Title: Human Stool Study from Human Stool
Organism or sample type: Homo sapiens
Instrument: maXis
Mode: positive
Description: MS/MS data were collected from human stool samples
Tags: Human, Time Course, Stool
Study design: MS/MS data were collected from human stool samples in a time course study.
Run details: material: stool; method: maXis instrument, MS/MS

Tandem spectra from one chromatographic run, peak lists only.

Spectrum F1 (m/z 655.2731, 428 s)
ion 102.0661: 13
ion 115.0721: 10
ion 133.0853: 41
ion 146.0912: 9
ion 163.0412: 7
ion 166.0895: 16
ion 168.1066: 13
ion 177.1105: 12
ion 178.1147: 9
ion 180.1012: 25
ion 192.0997: 9
ion 240.1224: 8
ion 262.1002: 8
ion 319.0717: 8
ion 358.1375: 9
ion 446.1891: 7
ion 613.3573: 9
ion 655.2714: 100

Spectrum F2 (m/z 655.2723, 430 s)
ion 102.0658: 14
ion 115.0720: 12
ion 133.0858: 43
ion 144.0765: 14
ion 147.0729: 10
ion 149.0599: 10
ion 155.0946: 13
ion 166.0879: 23
ion 177.1088: 22
ion 180.1012: 40
ion 219.1116: 12
ion 293.1890: 11
ion 326.1551: 12
ion 335.2078: 10
ion 343.1544: 13
ion 366.2139: 10
ion 469.2615: 13
ion 655.2737: 100

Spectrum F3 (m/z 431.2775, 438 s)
ion 109.1009: 8
ion 117.0722: 5
ion 121.1006: 5
ion 149.0983: 6
ion 159.0806: 5
ion 175.1223: 5
ion 180.0999: 8
ion 273.2149: 5
ion 288.1559: 5
ion 289.2167: 7
ion 301.1480: 6
ion 345.1881: 5
ion 355.2611: 6
ion 356.2661: 9
ion 397.3147: 6
ion 429.2663: 5
ion 429.2959: 5
ion 431.2778: 100

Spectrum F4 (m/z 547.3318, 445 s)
ion 102.0643: 12
ion 124.0785: 13
ion 133.0867: 19
ion 134.0962: 19
ion 166.0881: 19
ion 168.1012: 31
ion 180.1012: 100
ion 241.1305: 12
ion 255.1548: 9
ion 257.1642: 42
ion 300.1875: 15
ion 301.1936: 12
ion 303.1698: 14
ion 424.2548: 9
ion 492.0867: 10
ion 510.0934: 17
ion 528.1055: 17
ion 545.3498: 14

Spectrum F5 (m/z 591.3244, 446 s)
ion 124.0767: 15
ion 136.1105: 17
ion 155.1001: 7
ion 168.0673: 9
ion 168.0996: 7
ion 180.1014: 100
ion 180.1328: 8
ion 181.1097: 7
ion 259.1814: 24
ion 299.1763: 30
ion 301.1581: 23
ion 303.1695: 32
ion 304.1779: 10
ion 343.1660: 10
ion 347.1623: 27
ion 468.2486: 12
ion 469.2462: 13
ion 470.2615: 13

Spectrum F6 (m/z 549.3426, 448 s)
ion 102.0666: 5
ion 124.0795: 5
ion 126.0901: 5
ion 132.0804: 6
ion 133.0873: 6
ion 134.0960: 18
ion 180.1030: 100
ion 181.1052: 21
ion 255.1494: 8
ion 256.1575: 7
ion 257.1653: 55
ion 257.2003: 7
ion 258.1679: 8
ion 300.1873: 11
ion 424.2607: 7
ion 426.2680: 6
ion 470.2663: 6
ion 549.3458: 6

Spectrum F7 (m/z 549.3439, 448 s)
ion 132.0789: 4
ion 134.0963: 18
ion 138.0929: 6
ion 180.1023: 100
ion 181.1059: 10
ion 257.1653: 30
ion 258.1674: 8
ion 300.1847: 6

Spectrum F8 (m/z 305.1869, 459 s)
ion 106.0397: 8
ion 112.0904: 9
ion 119.0973: 9
ion 121.1014: 9
ion 123.0759: 10
ion 126.0911: 8
ion 131.0835: 9
ion 133.0297: 9
ion 134.0966: 13
ion 138.0914: 16
ion 139.0876: 12
ion 147.0641: 8
ion 159.0402: 11
ion 161.0620: 9
ion 161.1226: 9
ion 180.1049: 100
ion 225.1725: 9
ion 232.8579: 10

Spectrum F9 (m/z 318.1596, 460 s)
ion 120.0832: 19
ion 121.0879: 17
ion 126.0915: 14
ion 138.0886: 19
ion 165.0955: 11
ion 165.1389: 10
ion 170.0410: 11
ion 178.0538: 25
ion 180.1019: 100
ion 181.1057: 28
ion 196.0627: 16
ion 198.0885: 16
ion 204.0353: 10
ion 206.0470: 87
ion 224.0594: 41
ion 235.0940: 10
ion 240.0494: 13
ion 242.0700: 45

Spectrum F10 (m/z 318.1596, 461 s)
ion 91.0527: 14
ion 105.0669: 18
ion 119.0865: 14
ion 120.0805: 15
ion 131.0517: 15
ion 131.0858: 15
ion 138.0911: 22
ion 147.1183: 16
ion 150.0891: 14
ion 171.1138: 16
ion 173.1365: 11
ion 180.1016: 100
ion 181.1027: 25
ion 198.0773: 14
ion 206.0486: 37
ion 222.0472: 22
ion 224.0621: 54
ion 242.0692: 28

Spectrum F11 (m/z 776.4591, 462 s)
ion 126.0909: 4
ion 180.1016: 100
ion 181.1064: 19
ion 303.1693: 5
ion 305.1870: 12
ion 359.1973: 18
ion 360.1970: 4
ion 470.2603: 5
ion 484.2812: 82
ion 485.2828: 21
ion 486.2923: 6

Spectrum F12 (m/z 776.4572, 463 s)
ion 155.0722: 5
ion 180.1021: 100
ion 181.1059: 14
ion 303.1692: 8
ion 304.1696: 5
ion 305.1862: 14
ion 341.1912: 5
ion 359.1966: 27
ion 360.1991: 9
ion 484.2805: 91
ion 485.2834: 23
ion 486.2879: 7

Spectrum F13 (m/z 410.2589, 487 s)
ion 131.0906: 45
ion 145.0608: 35
ion 145.1023: 79
ion 159.1181: 62
ion 173.1292: 55
ion 187.1585: 34
ion 197.1296: 59
ion 201.1682: 56
ion 215.1800: 58
ion 255.1715: 37
ion 309.2554: 100
ion 310.2344: 37
ion 337.2526: 41
ion 354.2444: 39
ion 355.2665: 39
ion 365.2163: 34
ion 395.3007: 36
ion 401.2551: 35

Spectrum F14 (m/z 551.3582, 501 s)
ion 126.0921: 9
ion 134.1005: 7
ion 136.1124: 36
ion 180.1020: 100
ion 181.1055: 27
ion 183.1164: 6
ion 259.1229: 19
ion 259.1801: 23
ion 260.1303: 12
ion 260.1828: 7
ion 299.1774: 9
ion 300.1838: 11
ion 303.1678: 20
ion 337.6726: 6
ion 403.1606: 6
ion 424.2503: 7
ion 426.2852: 7
ion 551.3629: 6

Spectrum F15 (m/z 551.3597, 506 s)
ion 124.0755: 6
ion 126.0903: 4
ion 136.1122: 71
ion 137.1152: 7
ion 180.1029: 100
ion 181.1063: 20
ion 259.1250: 5
ion 259.1802: 37
ion 260.1868: 10
ion 300.1849: 4
ion 301.1895: 5
ion 302.1916: 5
ion 303.1685: 7
ion 305.1877: 4
ion 426.2751: 16
ion 427.2813: 8

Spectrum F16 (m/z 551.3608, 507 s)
ion 121.0863: 4
ion 124.0761: 8
ion 136.1127: 56
ion 137.1160: 7
ion 180.1031: 100
ion 181.1055: 10
ion 259.1819: 45
ion 260.1844: 9
ion 299.1779: 5
ion 301.1935: 11
ion 303.1721: 8
ion 305.1875: 4
ion 426.2792: 11
ion 427.2833: 5

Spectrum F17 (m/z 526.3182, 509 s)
ion 107.0861: 18
ion 145.1019: 22
ion 149.1349: 21
ion 150.1321: 18
ion 161.1368: 18
ion 168.1090: 21
ion 173.1319: 18
ion 183.1166: 23
ion 191.1083: 19
ion 201.1654: 33
ion 213.1632: 24
ion 215.1852: 25
ion 227.1431: 21
ion 236.0961: 23
ion 255.2088: 20
ion 309.2600: 100
ion 337.2576: 52
ion 355.2622: 59

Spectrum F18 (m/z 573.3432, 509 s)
ion 146.0569: 20
ion 148.0742: 13
ion 155.0705: 12
ion 162.1146: 11
ion 168.1046: 14
ion 169.1018: 14
ion 202.0850: 83
ion 203.0864: 12
ion 275.1799: 12
ion 281.1635: 21
ion 283.1825: 15
ion 313.1541: 16
ion 315.1698: 100
ion 316.1773: 14
ion 327.1703: 46
ion 328.1742: 14
ion 571.3101: 14
ion 573.3445: 39

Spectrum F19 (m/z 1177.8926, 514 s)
ion 339.2684: 6
ion 357.2818: 100
ion 358.2845: 25
ion 375.2916: 18
ion 376.2950: 5
ion 785.5947: 11
ion 786.5984: 6

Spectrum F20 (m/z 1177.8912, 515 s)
ion 339.2702: 7
ion 357.2812: 100
ion 358.2838: 31
ion 375.2914: 19
ion 376.2950: 6
ion 785.5926: 15
ion 786.5962: 9

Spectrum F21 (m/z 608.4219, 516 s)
ion 121.0997: 9
ion 133.0837: 7
ion 180.0974: 7
ion 215.1792: 7
ion 221.1539: 16
ion 247.1700: 7
ion 249.1801: 7
ion 357.2813: 100
ion 358.2839: 33
ion 403.2759: 7
ion 429.2343: 19
ion 430.2363: 8
ion 431.2473: 24
ion 447.2451: 24
ion 448.2407: 7
ion 449.2621: 27
ion 450.2595: 11
ion 467.2709: 9

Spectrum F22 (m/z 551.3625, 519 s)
ion 136.1127: 23
ion 180.1036: 100
ion 181.1061: 10
ion 259.1819: 18
ion 305.1874: 4
ion 426.2755: 6

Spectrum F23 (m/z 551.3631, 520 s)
ion 136.1131: 29
ion 180.1037: 100
ion 181.1060: 12
ion 259.1829: 16
ion 260.1845: 5
ion 305.1885: 6
ion 426.2780: 5

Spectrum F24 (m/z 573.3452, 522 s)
ion 78.0146: 6
ion 107.0828: 6
ion 133.0855: 5
ion 133.1016: 5
ion 146.0615: 7
ion 148.0722: 13
ion 166.0888: 7
ion 189.0771: 7
ion 202.0843: 100
ion 203.0890: 5
ion 269.1671: 9
ion 281.1630: 11
ion 283.1765: 7
ion 315.1695: 84
ion 316.1704: 18
ion 327.1676: 36
ion 328.1703: 14
ion 573.3455: 16

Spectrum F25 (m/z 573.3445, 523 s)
ion 124.0843: 12
ion 131.0934: 16
ion 146.0600: 21
ion 148.0729: 21
ion 155.0748: 20
ion 168.1053: 29
ion 202.0856: 100
ion 203.0859: 16
ion 268.1161: 12
ion 281.1552: 15
ion 315.1684: 99
ion 316.1752: 13
ion 323.1696: 14
ion 327.1692: 53
ion 328.1781: 15
ion 333.6679: 13
ion 447.3322: 13
ion 573.3444: 43

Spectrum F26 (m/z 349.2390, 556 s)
ion 99.0431: 14
ion 111.1068: 14
ion 127.0775: 14
ion 145.1062: 16
ion 151.0773: 14
ion 159.1221: 21
ion 160.0914: 15
ion 165.0901: 15
ion 171.1174: 17
ion 175.0794: 14
ion 180.0962: 15
ion 206.1327: 15
ion 211.0880: 15
ion 244.1099: 15
ion 251.1571: 14
ion 260.0614: 14
ion 347.2169: 22
ion 349.2368: 100

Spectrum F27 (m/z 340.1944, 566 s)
ion 103.0554: 35
ion 107.0830: 6
ion 112.0763: 53
ion 131.0498: 100
ion 132.0504: 6
ion 133.1004: 7
ion 136.0771: 6
ion 138.0921: 24
ion 155.0877: 6
ion 161.0608: 31
ion 164.1090: 43
ion 165.1125: 13
ion 173.0574: 6
ion 178.1251: 12
ion 179.1322: 65
ion 213.0954: 7
ion 227.1067: 7
ion 340.1932: 27

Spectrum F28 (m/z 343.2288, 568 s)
ion 103.0549: 21
ion 104.0579: 23
ion 109.1003: 11
ion 112.0774: 44
ion 113.0804: 23
ion 131.0486: 61
ion 132.0531: 29
ion 133.0563: 18
ion 137.0829: 16
ion 161.0601: 17
ion 164.1071: 25
ion 165.1107: 32
ion 178.1251: 14
ion 180.1310: 21
ion 181.1436: 16
ion 307.0768: 12
ion 341.1986: 28
ion 343.2299: 100

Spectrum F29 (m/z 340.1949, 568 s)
ion 103.0548: 41
ion 104.0600: 5
ion 112.0766: 60
ion 113.0819: 8
ion 119.0874: 5
ion 131.0504: 100
ion 132.0553: 7
ion 135.0464: 8
ion 136.0776: 7
ion 138.0931: 26
ion 161.0618: 50
ion 162.0657: 14
ion 164.1079: 29
ion 173.1301: 6
ion 178.1227: 10
ion 179.1323: 62
ion 180.1349: 12
ion 340.1949: 22

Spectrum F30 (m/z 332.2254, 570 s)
ion 53.9872: 12
ion 97.0649: 11
ion 105.0708: 28
ion 107.0894: 14
ion 119.0791: 11
ion 121.1049: 16
ion 131.0510: 10
ion 135.0462: 100
ion 136.0474: 10
ion 147.1162: 14
ion 156.1434: 10
ion 159.0785: 16
ion 173.0548: 16
ion 193.1223: 12
ion 202.1143: 11
ion 264.1677: 10
ion 301.2148: 12
ion 313.2143: 19

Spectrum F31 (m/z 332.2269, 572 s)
ion 109.0899: 14
ion 126.0321: 12
ion 135.0449: 100
ion 136.0502: 11
ion 137.0542: 11
ion 144.0988: 11
ion 156.1472: 12
ion 161.0637: 19
ion 163.1415: 11
ion 170.0789: 12
ion 173.0564: 14
ion 194.1323: 19
ion 210.1900: 12
ion 215.1067: 14
ion 224.1350: 11
ion 258.1672: 11
ion 259.1422: 13
ion 313.2178: 14

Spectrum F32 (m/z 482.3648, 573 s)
ion 53.0319: 13
ion 104.1081: 76
ion 105.0716: 13
ion 125.0003: 28
ion 147.1213: 13
ion 165.0930: 100
ion 166.0963: 18
ion 167.1055: 15
ion 184.0754: 79
ion 185.1329: 19
ion 205.1229: 17
ion 223.1186: 14
ion 234.1422: 19
ion 258.2344: 14
ion 267.1355: 14
ion 310.2767: 20
ion 347.2319: 15
ion 482.3667: 37

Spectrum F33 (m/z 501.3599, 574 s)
ion 113.0640: 9
ion 138.0364: 10
ion 169.0979: 10
ion 177.1654: 13
ion 225.0646: 9
ion 271.2480: 9
ion 277.2091: 9
ion 303.1728: 9
ion 307.2894: 10
ion 337.7377: 9
ion 343.2358: 9
ion 348.6780: 10
ion 445.2693: 13
ion 451.1076: 13
ion 465.3187: 11
ion 499.3237: 9
ion 499.3885: 29
ion 501.3617: 100

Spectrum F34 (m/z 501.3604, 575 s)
ion 107.0896: 14
ion 131.0850: 21
ion 136.1188: 14
ion 177.1716: 15
ion 188.1499: 14
ion 189.1737: 13
ion 215.1156: 20
ion 237.2304: 14
ion 247.1728: 14
ion 262.1943: 13
ion 281.2614: 16
ion 295.1396: 13
ion 356.1071: 14
ion 419.0998: 14
ion 445.2807: 21
ion 470.3976: 13
ion 499.3804: 38
ion 501.3604: 100

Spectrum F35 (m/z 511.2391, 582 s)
ion 102.0689: 7
ion 133.0875: 6
ion 143.0914: 6
ion 149.1315: 6
ion 173.1167: 5
ion 180.1098: 5
ion 239.1232: 6
ion 252.1600: 6
ion 262.1364: 6
ion 327.2415: 5
ion 393.2171: 5
ion 397.1918: 5
ion 451.3695: 5
ion 452.2213: 16
ion 473.3766: 6
ion 475.1203: 5
ion 497.3706: 11
ion 511.2404: 100

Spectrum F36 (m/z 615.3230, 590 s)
ion 148.0755: 45
ion 161.0590: 15
ion 202.0853: 94
ion 293.2086: 34
ion 301.1586: 22
ion 311.1412: 24
ion 312.1418: 17
ion 315.1724: 100
ion 316.1734: 15
ion 317.2119: 35
ion 320.1113: 15
ion 320.2627: 20
ion 323.1435: 16
ion 327.1722: 60
ion 328.1731: 21
ion 347.2610: 19
ion 509.3154: 15
ion 615.3204: 21

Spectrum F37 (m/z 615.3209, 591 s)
ion 141.0624: 14
ion 148.0742: 30
ion 202.0860: 67
ion 279.1538: 13
ion 293.2157: 18
ion 293.2427: 12
ion 295.2632: 17
ion 299.1251: 11
ion 311.1399: 17
ion 313.1534: 16
ion 315.1731: 100
ion 316.1778: 18
ion 317.2166: 24
ion 321.2418: 16
ion 327.1720: 18
ion 328.1736: 13
ion 347.2578: 11
ion 615.3289: 24

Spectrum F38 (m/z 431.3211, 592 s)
ion 121.0678: 32
ion 139.0753: 46
ion 143.0874: 24
ion 145.1038: 37
ion 147.1196: 27
ion 149.1293: 39
ion 157.1067: 22
ion 227.1831: 21
ion 251.1819: 72
ion 252.1843: 24
ion 253.1953: 27
ion 255.2117: 25
ion 269.1912: 93
ion 270.1973: 22
ion 271.2116: 26
ion 287.2035: 100
ion 288.2050: 24
ion 431.3232: 26

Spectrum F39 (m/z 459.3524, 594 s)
ion 121.1023: 7
ion 129.0743: 9
ion 134.1032: 7
ion 145.0998: 7
ion 147.1181: 8
ion 148.1237: 5
ion 149.0979: 100
ion 150.1018: 11
ion 151.0770: 8
ion 161.1362: 7
ion 165.0950: 18
ion 166.0968: 10
ion 193.9667: 5
ion 234.7453: 5
ion 240.1237: 5
ion 309.0871: 5
ion 421.3572: 5
ion 457.3362: 19

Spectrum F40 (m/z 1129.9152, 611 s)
ion 163.1515: 4
ion 177.1657: 7
ion 323.2771: 7
ion 341.2870: 15
ion 359.3000: 100
ion 360.3030: 31

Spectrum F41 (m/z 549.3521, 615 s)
ion 180.1056: 14
ion 257.1693: 100
ion 258.1702: 24

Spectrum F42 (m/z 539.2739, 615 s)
ion 102.0592: 7
ion 139.0266: 8
ion 147.1147: 7
ion 151.1121: 7
ion 165.0902: 7
ion 195.9264: 7
ion 196.0933: 7
ion 241.2034: 8
ion 309.2134: 8
ion 309.3043: 8
ion 361.2130: 9
ion 411.3712: 7
ion 421.2404: 7
ion 434.3965: 8
ion 451.2866: 8
ion 480.2659: 15
ion 481.2769: 13
ion 539.2728: 100

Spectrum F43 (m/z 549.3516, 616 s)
ion 180.1051: 13
ion 229.1717: 6
ion 257.1690: 100
ion 258.1725: 17

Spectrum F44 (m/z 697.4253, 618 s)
ion 111.1218: 6
ion 117.0729: 7
ion 124.0851: 6
ion 133.0823: 7
ion 155.0766: 6
ion 165.0901: 9
ion 166.0692: 6
ion 237.2220: 6
ion 319.2357: 7
ion 327.2316: 12
ion 347.2256: 7
ion 349.1898: 5
ion 357.2419: 6
ion 403.1695: 7
ion 427.1641: 6
ion 515.2729: 5
ion 639.4185: 6
ion 697.4205: 100

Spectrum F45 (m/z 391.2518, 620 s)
ion 135.1138: 10
ion 140.1137: 7
ion 147.1178: 7
ion 149.0954: 8
ion 159.1175: 9
ion 161.1330: 11
ion 173.0318: 8
ion 177.0581: 8
ion 185.1345: 7
ion 209.1264: 7
ion 215.1321: 8
ion 215.1845: 7
ion 282.1361: 7
ion 309.2577: 7
ion 331.2288: 9
ion 343.1919: 7
ion 357.2830: 9
ion 391.2509: 100

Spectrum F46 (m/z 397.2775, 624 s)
ion 91.0548: 11
ion 108.0917: 11
ion 133.1002: 21
ion 147.0828: 12
ion 155.0710: 24
ion 161.1331: 15
ion 163.0784: 17
ion 163.1495: 10
ion 168.1174: 12
ion 175.1542: 10
ion 203.1884: 13
ion 210.1624: 10
ion 216.1854: 11
ion 234.1944: 12
ion 271.1536: 11
ion 283.2423: 12
ion 285.0416: 10
ion 397.2774: 100

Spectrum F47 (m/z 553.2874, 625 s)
ion 171.1204: 5
ion 204.0892: 6
ion 215.1131: 5
ion 218.1000: 5
ion 307.2707: 7
ion 388.4075: 5
ion 413.3017: 5
ion 443.3110: 6
ion 463.2595: 8
ion 481.2655: 7
ion 482.2826: 7
ion 492.2749: 5
ion 509.2580: 8
ion 525.2908: 5
ion 526.2859: 7
ion 536.2914: 8
ion 551.3655: 10
ion 553.2875: 100

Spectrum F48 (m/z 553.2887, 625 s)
ion 138.0998: 7
ion 175.1509: 8
ion 177.1321: 8
ion 188.9609: 8
ion 199.1052: 7
ion 217.1265: 8
ion 306.2630: 8
ion 335.0588: 7
ion 409.2411: 10
ion 481.2515: 10
ion 481.3155: 9
ion 509.2564: 13
ion 510.2708: 18
ion 525.2969: 15
ion 526.2911: 11
ion 535.2737: 11
ion 551.3613: 8
ion 553.2883: 100

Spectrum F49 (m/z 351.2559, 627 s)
ion 116.1111: 11
ion 143.0797: 12
ion 145.0671: 9
ion 148.0902: 10
ion 151.0727: 10
ion 163.0790: 11
ion 175.1429: 10
ion 197.0907: 12
ion 205.1241: 10
ion 209.0803: 10
ion 231.1411: 11
ion 236.1483: 12
ion 241.1155: 12
ion 280.1229: 10
ion 304.1237: 9
ion 321.2096: 10
ion 349.2711: 10
ion 351.2551: 100

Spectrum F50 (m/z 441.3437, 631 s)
ion 108.0919: 8
ion 129.0709: 10
ion 137.0988: 26
ion 140.0715: 31
ion 149.1368: 10
ion 159.1216: 9
ion 165.0936: 100
ion 166.0946: 18
ion 175.1174: 9
ion 183.0460: 9
ion 185.1389: 8
ion 189.0087: 10
ion 191.1754: 15
ion 207.1364: 9
ion 231.1929: 9
ion 257.1982: 9
ion 395.3436: 10
ion 441.3441: 9

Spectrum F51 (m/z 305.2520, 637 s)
ion 105.0703: 23
ion 119.0871: 16
ion 121.1015: 29
ion 133.1026: 21
ion 145.1030: 42
ion 157.0993: 19
ion 159.1192: 28
ion 161.1316: 12
ion 173.1338: 41
ion 180.1029: 14
ion 185.1368: 16
ion 187.1498: 24
ion 189.1656: 12
ion 201.1663: 100
ion 202.1715: 20
ion 231.1711: 14
ion 269.2289: 30
ion 287.2413: 28

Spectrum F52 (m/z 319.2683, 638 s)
ion 91.0549: 10
ion 95.0501: 29
ion 107.0856: 14
ion 113.0612: 100
ion 114.0638: 15
ion 117.0742: 10
ion 119.0881: 15
ion 133.1030: 19
ion 135.0804: 12
ion 135.1190: 9
ion 143.0882: 16
ion 145.1035: 18
ion 147.1214: 17
ion 149.0996: 10
ion 157.1054: 12
ion 165.0930: 60
ion 166.0926: 12
ion 201.1696: 18

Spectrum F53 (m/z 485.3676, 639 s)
ion 95.0837: 4
ion 119.0859: 7
ion 128.1142: 4
ion 131.0125: 5
ion 133.1049: 4
ion 137.0972: 6
ion 137.1355: 4
ion 159.1226: 7
ion 191.1148: 4
ion 227.0766: 4
ion 248.1709: 4
ion 321.2806: 6
ion 351.1254: 4
ion 356.2093: 4
ion 373.2376: 4
ion 467.2084: 4
ion 483.3569: 5
ion 485.3653: 100

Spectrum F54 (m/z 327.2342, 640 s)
ion 113.0980: 8
ion 117.0663: 6
ion 136.1190: 6
ion 137.1297: 7
ion 159.0122: 8
ion 175.9910: 7
ion 185.1332: 7
ion 207.0561: 8
ion 212.0397: 7
ion 220.1273: 7
ion 225.1455: 8
ion 228.0810: 7
ion 309.1465: 8
ion 315.1835: 7
ion 325.1778: 6
ion 325.2210: 10
ion 325.3785: 6
ion 327.2334: 100

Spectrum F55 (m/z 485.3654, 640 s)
ion 93.0689: 5
ion 135.1213: 4
ion 147.1166: 5
ion 166.0933: 4
ion 167.1163: 4
ion 181.1119: 4
ion 187.1101: 6
ion 187.1645: 4
ion 227.0285: 4
ion 253.1304: 4
ion 259.1076: 4
ion 288.2521: 4
ion 321.2778: 8
ion 321.3537: 5
ion 322.2784: 5
ion 374.2327: 6
ion 443.3402: 4
ion 485.3677: 100

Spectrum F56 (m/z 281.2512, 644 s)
ion 121.1044: 21
ion 141.1319: 16
ion 149.0253: 40
ion 149.1384: 19
ion 153.1245: 22
ion 195.0950: 22
ion 196.1031: 25
ion 201.0912: 15
ion 202.0994: 23
ion 209.1094: 31
ion 210.1171: 61
ion 217.1247: 58
ion 218.1328: 25
ion 224.1346: 89
ion 225.1337: 19
ion 233.1403: 21
ion 239.1468: 17
ion 254.1438: 100

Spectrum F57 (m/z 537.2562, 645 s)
ion 60.9927: 4
ion 108.0855: 4
ion 119.0884: 4
ion 133.1001: 4
ion 134.1203: 5
ion 137.0645: 4
ion 146.1224: 6
ion 184.0706: 6
ion 185.1358: 5
ion 187.1535: 4
ion 206.1274: 4
ion 210.1219: 6
ion 297.2589: 5
ion 316.8794: 4
ion 382.3705: 5
ion 478.2485: 11
ion 479.2360: 5
ion 537.2552: 100

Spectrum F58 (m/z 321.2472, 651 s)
ion 107.0891: 5
ion 132.0885: 6
ion 133.1070: 5
ion 145.1030: 6
ion 147.1203: 5
ion 160.1345: 5
ion 161.1372: 6
ion 165.0945: 9
ion 165.1256: 5
ion 203.1711: 6
ion 207.0646: 5
ion 216.1112: 5
ion 219.1168: 5
ion 228.1169: 5
ion 277.1698: 7
ion 287.2409: 5
ion 319.1919: 5
ion 321.2443: 100

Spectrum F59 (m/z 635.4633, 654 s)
ion 137.0715: 12
ion 224.8682: 12
ion 255.0981: 13
ion 307.2738: 12
ion 321.2417: 39
ion 333.2500: 17
ion 337.2136: 91
ion 338.1476: 14
ion 338.2172: 15
ion 339.1893: 24
ion 355.2216: 100
ion 356.2207: 30
ion 373.2312: 52
ion 374.2348: 23
ion 413.9282: 13
ion 435.7141: 13
ion 633.3515: 13
ion 635.4569: 23

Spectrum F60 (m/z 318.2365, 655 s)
ion 105.0721: 16
ion 109.1042: 20
ion 124.1252: 12
ion 133.1072: 16
ion 137.0957: 17
ion 141.1301: 50
ion 147.1190: 27
ion 149.1342: 13
ion 161.1383: 20
ion 165.0924: 100
ion 166.0964: 16
ion 167.1411: 20
ion 169.1597: 16
ion 183.1794: 22
ion 190.1750: 13
ion 215.1043: 13
ion 253.2572: 28
ion 263.2405: 18

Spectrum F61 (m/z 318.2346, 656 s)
ion 105.0669: 13
ion 121.1161: 10
ion 123.0422: 8
ion 137.1007: 10
ion 147.0735: 8
ion 149.1366: 11
ion 155.1454: 8
ion 163.1113: 9
ion 165.0927: 100
ion 166.1010: 15
ion 169.1595: 9
ion 176.1044: 8
ion 177.1346: 8
ion 179.1802: 9
ion 185.1602: 9
ion 208.0955: 8
ion 247.1728: 8
ion 263.2384: 20

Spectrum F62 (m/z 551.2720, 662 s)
ion 239.1142: 4
ion 407.2290: 5
ion 435.2278: 4
ion 436.2237: 4
ion 449.2378: 7
ion 451.2579: 7
ion 463.2194: 3
ion 495.2827: 10
ion 496.2796: 5
ion 507.2557: 5
ion 508.2497: 4
ion 522.2590: 4
ion 523.2767: 61
ion 524.2811: 15
ion 525.2831: 5
ion 535.2388: 4
ion 536.2441: 7
ion 551.2720: 100

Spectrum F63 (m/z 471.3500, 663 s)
ion 108.0813: 7
ion 133.1069: 14
ion 146.0527: 7
ion 151.0848: 6
ion 152.0588: 7
ion 165.0982: 6
ion 168.1069: 7
ion 173.0634: 7
ion 178.9647: 7
ion 205.2037: 7
ion 229.1928: 7
ion 259.1650: 7
ion 302.6762: 7
ion 321.2787: 12
ion 322.2757: 8
ion 344.0836: 7
ion 409.0288: 6
ion 471.3506: 100

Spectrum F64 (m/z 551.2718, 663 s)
ion 423.2576: 4
ion 435.2150: 3
ion 436.2332: 5
ion 449.2349: 5
ion 450.2531: 5
ion 451.2531: 6
ion 452.2587: 4
ion 463.2226: 5
ion 464.2195: 3
ion 495.2849: 13
ion 496.2832: 8
ion 508.2527: 4
ion 522.2650: 4
ion 523.2750: 47
ion 524.2824: 14
ion 525.2769: 5
ion 536.2471: 7
ion 551.2715: 100

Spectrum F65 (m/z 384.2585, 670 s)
ion 80.0276: 7
ion 93.0687: 7
ion 99.0036: 7
ion 110.0846: 7
ion 123.0456: 14
ion 131.0506: 19
ion 131.0873: 8
ion 135.0458: 100
ion 137.0667: 7
ion 153.0948: 8
ion 171.1253: 11
ion 173.0640: 15
ion 173.1025: 7
ion 189.1245: 7
ion 283.1734: 7
ion 284.1792: 7
ion 299.0455: 7
ion 384.2551: 21

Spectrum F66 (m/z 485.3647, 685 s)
ion 97.0648: 6
ion 103.8801: 5
ion 110.1095: 6
ion 111.1192: 5
ion 163.0423: 5
ion 164.9838: 6
ion 201.1065: 6
ion 204.0573: 6
ion 257.1587: 6
ion 259.1132: 5
ion 269.1140: 6
ion 321.2830: 5
ion 363.2957: 6
ion 393.3697: 5
ion 482.3716: 12
ion 483.3540: 8
ion 483.4355: 7
ion 485.3642: 100

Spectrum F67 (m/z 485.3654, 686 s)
ion 121.1033: 3
ion 123.1169: 3
ion 152.1247: 3
ion 168.1072: 3
ion 173.1358: 3
ion 189.1648: 3
ion 208.0779: 2
ion 217.0907: 3
ion 223.1005: 3
ion 257.1652: 3
ion 321.2858: 6
ion 430.3275: 3
ion 437.2952: 3
ion 482.1691: 3
ion 483.2784: 3
ion 483.3118: 3
ion 483.3853: 3
ion 485.3642: 100

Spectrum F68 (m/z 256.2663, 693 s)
ion 95.1337: 9
ion 102.0902: 10
ion 107.0901: 10
ion 130.9664: 10
ion 152.9814: 8
ion 157.0077: 9
ion 169.0020: 8
ion 169.0356: 10
ion 171.8486: 9
ion 177.0442: 9
ion 181.0738: 10
ion 190.1205: 8
ion 197.1319: 9
ion 219.2162: 9
ion 228.2303: 9
ion 231.2733: 11
ion 254.1330: 9
ion 256.2659: 100

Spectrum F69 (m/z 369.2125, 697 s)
ion 109.1044: 11
ion 137.1317: 12
ion 145.0344: 11
ion 174.0604: 12
ion 175.9959: 11
ion 177.0513: 13
ion 184.1712: 10
ion 184.9948: 10
ion 205.0667: 12
ion 216.1195: 13
ion 216.9883: 12
ion 219.2164: 12
ion 234.9895: 13
ion 236.9904: 13
ion 259.1102: 10
ion 324.2385: 11
ion 349.3425: 12
ion 369.2123: 100

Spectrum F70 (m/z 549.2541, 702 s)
ion 146.0948: 5
ion 165.1071: 5
ion 180.1894: 5
ion 299.1961: 6
ion 302.1292: 5
ion 421.2373: 6
ion 423.2447: 6
ion 433.2133: 8
ion 434.2525: 5
ion 462.2092: 10
ion 479.2802: 6
ion 493.2628: 9
ion 494.2691: 10
ion 521.2578: 32
ion 522.2675: 19
ion 523.2675: 6
ion 547.3649: 5
ion 549.2531: 100

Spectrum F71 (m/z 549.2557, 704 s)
ion 133.0676: 12
ion 147.1208: 11
ion 162.0488: 11
ion 166.0920: 11
ion 263.1982: 11
ion 419.2373: 13
ion 421.2332: 15
ion 422.2396: 16
ion 423.2580: 11
ion 447.2418: 10
ion 478.2434: 14
ion 487.4292: 11
ion 488.2245: 11
ion 493.2682: 22
ion 521.2554: 45
ion 522.2693: 16
ion 523.2726: 30
ion 549.2543: 100

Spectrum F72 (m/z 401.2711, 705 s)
ion 109.1106: 6
ion 113.0622: 22
ion 120.0862: 5
ion 125.0229: 12
ion 137.0641: 6
ion 139.1197: 5
ion 149.1003: 6
ion 161.1321: 5
ion 198.0989: 6
ion 201.1657: 7
ion 207.1412: 5
ion 212.7603: 6
ion 215.1562: 5
ion 342.2491: 5
ion 365.0898: 6
ion 385.8719: 5
ion 399.3121: 5
ion 401.2709: 100

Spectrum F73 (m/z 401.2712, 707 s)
ion 53.9229: 9
ion 105.0707: 7
ion 113.0583: 6
ion 123.1218: 8
ion 125.0222: 11
ion 131.0825: 10
ion 145.9323: 7
ion 149.0985: 7
ion 172.1224: 7
ion 193.0839: 6
ion 204.1482: 6
ion 209.1228: 7
ion 215.1788: 6
ion 229.1472: 7
ion 265.1505: 8
ion 333.1284: 7
ion 334.7011: 6
ion 401.2717: 100

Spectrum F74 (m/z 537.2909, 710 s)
ion 225.1440: 3
ion 285.2785: 3
ion 421.2477: 2
ion 422.2560: 3
ion 437.2713: 8
ion 438.2725: 4
ion 449.2380: 3
ion 463.2602: 3
ion 465.3146: 2
ion 508.2479: 3
ion 509.2975: 28
ion 510.3011: 13
ion 511.3053: 4
ion 521.2628: 2
ion 522.2645: 8
ion 523.2676: 3
ion 535.3221: 3
ion 537.2911: 100
